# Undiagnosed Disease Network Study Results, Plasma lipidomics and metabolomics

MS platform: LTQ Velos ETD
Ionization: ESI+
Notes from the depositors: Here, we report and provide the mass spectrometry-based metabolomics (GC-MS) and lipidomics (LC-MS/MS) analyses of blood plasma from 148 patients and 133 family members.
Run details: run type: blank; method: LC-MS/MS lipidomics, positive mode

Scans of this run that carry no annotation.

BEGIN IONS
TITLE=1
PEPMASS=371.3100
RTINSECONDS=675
101.0594 35
111.0437 93
128.9530 9
129.0543 100
133.0855 7
147.0649 20
266.9980 6
285.0078 7
355.0695 13
END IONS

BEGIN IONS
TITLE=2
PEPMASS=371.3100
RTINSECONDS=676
111.0359 7
128.9690 42
146.9500 34
241.0610 25
259.1093 100
355.0359 12
END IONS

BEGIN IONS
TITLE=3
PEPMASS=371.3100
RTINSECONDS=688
101.0594 27
111.0438 79
128.9534 8
129.0544 100
133.0856 5
147.0653 17
285.0091 7
355.0691 11
END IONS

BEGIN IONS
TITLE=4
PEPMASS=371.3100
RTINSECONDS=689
111.0150 7
129.0148 47
147.0247 34
241.0676 36
259.1128 100
355.0180 15
END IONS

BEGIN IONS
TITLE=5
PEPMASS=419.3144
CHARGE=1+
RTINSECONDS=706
113.1211 7
127.0648 84
141.1727 8
149.0376 9
261.0770 8
275.0156 100
279.1414 5
289.2421 9
293.1208 44
307.2548 4
END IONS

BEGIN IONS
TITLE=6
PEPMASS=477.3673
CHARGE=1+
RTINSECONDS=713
128.9532 100
135.9756 5
145.0751 5
164.9209 26
230.1820 7
243.2472 6
262.7832 6
301.2005 7
357.1467 38
388.9020 5
438.3950 7
447.4682 8
449.2164 6
458.6519 6
END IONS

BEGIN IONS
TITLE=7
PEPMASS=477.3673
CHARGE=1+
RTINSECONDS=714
125.0990 5
128.9477 64
181.2033 5
198.1602 7
199.0829 11
217.1133 5
221.0508 6
242.9575 5
301.2340 30
303.2536 5
304.2055 5
319.2032 6
357.1911 22
359.0638 7
375.3461 6
377.7101 8
393.1490 28
395.0419 10
403.3795 7
408.9104 5
413.2650 7
416.3587 14
417.1109 18
418.3800 44
419.1703 53
419.9432 18
422.8339 6
426.7193 9
433.1761 14
437.0439 7
438.1156 8
457.1200 6
459.2791 82
460.3204 100
465.3416 9
468.8386 40
END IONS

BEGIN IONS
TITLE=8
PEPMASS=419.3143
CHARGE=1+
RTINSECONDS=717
71.0873 12
85.0744 25
113.1142 7
127.0837 93
141.1822 10
148.9808 13
261.1567 12
275.0255 100
279.1085 6
289.0961 9
293.1386 37
END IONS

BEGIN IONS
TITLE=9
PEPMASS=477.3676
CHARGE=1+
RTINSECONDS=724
116.1499 6
128.9533 100
129.8731 5
133.0865 6
164.9205 21
301.1045 5
301.2102 13
345.7613 6
353.7188 5
357.1454 35
358.1491 11
374.3639 5
396.8980 6
397.0201 6
422.9329 5
465.2684 5
END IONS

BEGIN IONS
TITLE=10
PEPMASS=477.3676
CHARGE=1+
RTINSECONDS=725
129.0183 31
203.1825 7
255.1822 8
301.2866 17
308.3517 7
310.1502 8
329.2508 7
337.9807 19
343.1070 24
357.1956 20
360.3125 7
369.4372 9
374.1429 6
383.3363 6
390.8188 6
392.0488 28
393.1782 23
394.8975 9
396.0477 7
397.3584 5
408.9201 9
409.9719 5
417.1977 88
419.2660 60
421.2818 10
423.0981 12
431.2591 8
433.0708 23
437.8322 8
441.4257 6
442.3171 6
459.1586 100
460.2239 85
461.2350 9
463.1309 4
469.2578 22
END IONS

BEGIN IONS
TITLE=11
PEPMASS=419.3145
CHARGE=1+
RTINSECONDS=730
71.0730 14
85.0916 35
113.0965 10
127.0313 95
141.1293 11
148.9829 16
261.1109 12
275.1031 100
279.1709 5
288.9918 11
293.2236 34
307.2159 5
END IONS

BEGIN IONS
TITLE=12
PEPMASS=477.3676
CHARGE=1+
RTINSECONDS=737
128.9533 100
142.0870 5
164.9202 26
195.9404 6
257.0783 6
290.7254 6
310.9070 7
351.0485 5
357.1465 48
358.1549 7
377.1961 6
397.1318 7
408.8176 6
477.3704 6
END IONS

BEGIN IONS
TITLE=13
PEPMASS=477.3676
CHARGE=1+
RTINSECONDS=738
128.9121 78
141.0993 9
151.1118 16
164.9445 10
243.0736 10
251.9741 9
266.1487 12
301.2479 38
302.1989 10
343.1736 17
346.1975 9
351.0951 10
352.9263 14
357.1348 8
358.2314 9
359.2312 20
390.4258 9
392.1905 23
393.1721 33
395.0353 47
396.0963 12
401.9706 10
408.7631 14
417.3313 32
418.2008 30
419.0969 32
420.0465 17
432.9817 17
434.0888 15
435.3670 12
437.1551 12
447.4651 10
448.4051 11
459.1455 100
460.2920 70
468.5589 26
END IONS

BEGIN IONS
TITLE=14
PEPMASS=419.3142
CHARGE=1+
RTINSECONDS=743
113.1066 10
127.0813 88
141.1794 12
149.0048 14
261.0962 12
275.0861 100
279.1874 5
289.1529 11
293.1882 29
END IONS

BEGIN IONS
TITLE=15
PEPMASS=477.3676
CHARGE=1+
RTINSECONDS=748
112.0844 5
115.9635 5
128.9534 100
164.9202 24
301.2130 8
357.1471 34
407.3393 7
470.3987 6
END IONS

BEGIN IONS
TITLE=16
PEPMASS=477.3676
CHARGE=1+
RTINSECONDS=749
121.0362 6
123.1038 12
128.8991 51
130.0110 5
142.8902 7
269.0567 7
301.2372 38
314.1288 8
328.9867 10
337.2393 9
341.1920 9
345.3261 10
347.1601 5
357.1377 20
365.2867 12
379.1037 5
392.3341 17
393.1594 11
395.0060 19
402.6816 6
403.3825 17
414.3080 8
417.0102 44
419.0452 81
420.2232 8
426.1559 6
436.7130 12
437.4281 6
441.3772 9
449.4025 6
451.3156 9
456.9889 16
459.3263 100
460.2175 84
465.0412 14
469.4034 9
END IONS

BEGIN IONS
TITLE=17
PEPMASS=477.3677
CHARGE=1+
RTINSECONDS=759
90.0277 4
128.9533 100
142.0289 5
164.9201 20
196.1078 5
206.0739 5
216.9131 5
219.0855 5
301.2104 7
357.1472 33
END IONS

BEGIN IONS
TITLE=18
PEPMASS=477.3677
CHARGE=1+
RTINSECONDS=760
128.9836 40
172.0893 5
191.1888 11
247.1554 5
293.0934 7
301.2335 18
323.2649 8
327.3824 7
343.2183 7
344.0992 13
345.2246 13
352.2386 6
355.9921 9
357.1273 38
369.2037 23
370.1925 6
377.9990 9
390.1061 7
391.9870 15
395.0259 11
398.9460 6
402.0739 5
403.1838 7
417.3553 17
418.4491 15
419.1897 100
421.0496 15
433.1742 16
435.0589 17
435.9886 10
437.2310 9
438.5308 15
441.7316 5
459.3529 97
460.2867 70
467.4818 7
END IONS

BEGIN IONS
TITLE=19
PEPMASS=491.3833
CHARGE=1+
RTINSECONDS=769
123.0150 15
128.9535 100
133.0859 95
146.1027 15
155.1123 16
164.9211 40
177.1124 21
222.9802 16
232.9313 16
280.7650 16
328.7681 15
350.2649 15
357.1438 36
369.9106 19
371.1620 90
372.1642 23
404.9836 16
END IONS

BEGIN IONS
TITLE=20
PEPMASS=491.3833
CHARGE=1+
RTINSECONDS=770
133.0585 21
137.0562 4
239.1503 28
341.3986 13
371.2938 14
372.1406 5
385.2338 10
408.9845 7
410.0977 6
433.1212 9
447.1326 7
449.2244 5
473.3673 25
474.2337 7
479.8431 5
482.7410 100
483.4020 48
END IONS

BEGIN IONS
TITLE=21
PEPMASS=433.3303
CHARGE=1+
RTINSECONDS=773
85.1031 72
99.1119 28
127.1072 97
141.1076 100
149.0177 17
167.0150 5
275.0807 80
289.1051 85
293.1792 61
307.1655 52
320.9427 10
322.9745 5
416.3132 5
END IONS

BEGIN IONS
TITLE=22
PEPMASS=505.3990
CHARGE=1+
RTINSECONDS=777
447.1535 11
487.3412 14
488.5052 5
496.8225 100
497.4292 39
END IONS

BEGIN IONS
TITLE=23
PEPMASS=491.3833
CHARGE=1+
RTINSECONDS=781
95.0223 14
121.1217 13
128.9531 91
133.0858 100
164.9201 35
177.1100 22
274.8462 14
350.7013 17
352.8503 16
357.1448 49
371.1610 95
417.2683 15
419.2690 16
420.5098 16
424.2400 16
433.1269 16
END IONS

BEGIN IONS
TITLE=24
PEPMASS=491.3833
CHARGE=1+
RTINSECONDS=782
195.1362 4
239.2120 15
329.9686 7
341.3898 7
371.0999 8
405.2459 4
431.0613 5
433.0782 5
473.4738 15
483.0011 100
END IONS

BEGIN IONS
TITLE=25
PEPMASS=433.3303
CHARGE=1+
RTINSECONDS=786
85.0827 64
99.1053 25
127.0893 96
141.0733 100
149.0541 18
167.0531 4
275.0970 86
288.0883 5
289.1136 85
293.1548 54
307.1845 46
320.9565 7
322.9883 5
END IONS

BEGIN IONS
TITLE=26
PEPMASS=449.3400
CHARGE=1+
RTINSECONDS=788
129.0457 22
141.1549 62
142.1739 42
149.0872 17
150.0837 9
207.9167 6
239.2535 8
290.2196 55
291.2664 64
308.2966 22
309.1169 37
312.2543 6
323.2837 6
325.2953 9
337.2822 16
348.0027 7
364.0215 21
365.0326 25
366.8615 9
370.4091 7
373.2519 6
381.1801 7
389.2051 19
390.1448 11
391.3735 20
392.0117 6
395.3952 7
404.1744 7
405.7002 17
408.2858 26
423.2266 10
431.4963 100
432.3874 9
433.2014 19
434.7415 18
438.8279 26
END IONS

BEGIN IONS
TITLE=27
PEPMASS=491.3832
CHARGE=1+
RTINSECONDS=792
128.9532 100
133.0860 65
144.9261 16
159.0638 15
164.9198 17
177.1106 17
231.1157 15
266.7434 12
275.9084 13
357.1454 32
371.1641 57
389.2944 13
405.8948 14
470.4325 11
END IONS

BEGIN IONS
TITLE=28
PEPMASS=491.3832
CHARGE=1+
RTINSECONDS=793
239.1255 16
371.0616 7
406.1487 5
409.0019 10
433.1551 9
473.3650 14
474.3749 5
482.8905 100
483.9461 6
491.3834 6
END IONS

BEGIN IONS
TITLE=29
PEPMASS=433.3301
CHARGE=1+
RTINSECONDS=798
85.1077 71
99.1108 27
127.1050 90
141.0725 100
149.0084 22
167.0253 5
274.0372 5
275.1059 93
289.0960 99
293.1531 45
307.1807 39
321.0421 5
323.0153 4
END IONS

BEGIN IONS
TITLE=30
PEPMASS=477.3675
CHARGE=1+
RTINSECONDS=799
120.0148 6
128.9534 100
164.9202 19
186.2022 6
248.1662 6
254.2665 5
301.2120 10
327.2962 5
357.1476 30
358.1502 8
371.7960 7
412.2483 6
END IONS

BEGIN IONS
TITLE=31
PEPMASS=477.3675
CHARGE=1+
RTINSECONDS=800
128.9857 26
181.1462 7
187.1801 5
221.2683 5
283.0618 5
289.3023 6
301.2980 38
329.0644 6
343.1974 6
345.3378 7
353.1699 10
357.2757 9
360.9969 11
365.3888 7
371.2514 6
372.8965 6
392.1823 8
393.1032 13
395.1535 5
406.1281 13
414.1330 7
417.1018 23
417.9758 8
419.4759 17
420.3363 13
421.2548 11
422.3140 8
428.3409 7
430.1525 5
433.1515 15
433.8016 6
435.0313 5
458.7336 8
459.4059 64
460.4409 100
468.9757 27
END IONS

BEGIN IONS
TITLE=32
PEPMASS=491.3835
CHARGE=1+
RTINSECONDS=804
97.9992 18
128.9534 100
130.0151 16
133.0855 79
164.9204 51
178.1090 19
198.0067 13
198.0165 13
240.7789 19
357.1472 45
368.0933 17
371.1607 70
372.1662 27
END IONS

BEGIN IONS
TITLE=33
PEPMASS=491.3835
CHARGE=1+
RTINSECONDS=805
239.1613 8
341.3744 4
371.0172 6
406.0977 6
408.9911 5
433.1822 14
447.0623 5
473.3957 16
482.9004 100
491.3898 9
END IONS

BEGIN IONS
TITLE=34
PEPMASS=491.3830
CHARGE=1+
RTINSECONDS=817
102.0677 18
128.9533 100
133.0858 46
150.9419 15
158.1565 13
164.9212 39
166.8842 14
177.1445 14
274.9686 16
310.1234 15
357.1469 38
371.1612 65
END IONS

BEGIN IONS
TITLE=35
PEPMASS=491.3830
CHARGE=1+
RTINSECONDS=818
239.1594 6
371.1908 12
386.0411 5
403.2524 4
406.1695 6
417.4005 4
419.7419 4
431.3119 9
432.0114 5
433.1869 15
473.3051 16
474.3640 10
482.8917 100
END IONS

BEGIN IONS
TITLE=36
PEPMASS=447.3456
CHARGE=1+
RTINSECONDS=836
83.1198 5
85.1090 45
86.0931 13
99.0848 27
100.1269 11
141.0591 100
142.0798 47
148.9648 11
149.9507 5
167.0007 9
289.0293 48
290.0893 60
307.1496 52
308.1487 82
END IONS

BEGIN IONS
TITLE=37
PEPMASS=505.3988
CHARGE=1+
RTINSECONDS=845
355.8891 7
447.0461 6
487.3692 16
488.4700 7
496.8608 100
497.5129 44
END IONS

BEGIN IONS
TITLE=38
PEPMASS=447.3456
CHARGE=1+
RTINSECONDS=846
85.0988 37
99.0746 29
141.0739 100
142.1031 46
149.0462 7
289.0968 50
290.1026 62
307.1405 36
308.1643 62
END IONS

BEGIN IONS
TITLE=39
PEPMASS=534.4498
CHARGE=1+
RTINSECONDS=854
128.9208 11
439.1114 4
447.2634 100
449.0780 9
453.2298 8
467.1637 4
474.9214 5
476.1461 7
477.0814 10
489.1078 5
516.4758 15
517.3917 16
525.4216 17
END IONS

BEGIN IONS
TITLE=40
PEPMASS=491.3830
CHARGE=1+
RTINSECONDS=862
239.1865 6
343.1620 5
357.3116 4
371.0238 9
375.3784 4
415.1224 5
431.2692 10
433.1118 12
447.5277 6
473.4497 22
474.3264 13
482.8275 100
483.4340 35
END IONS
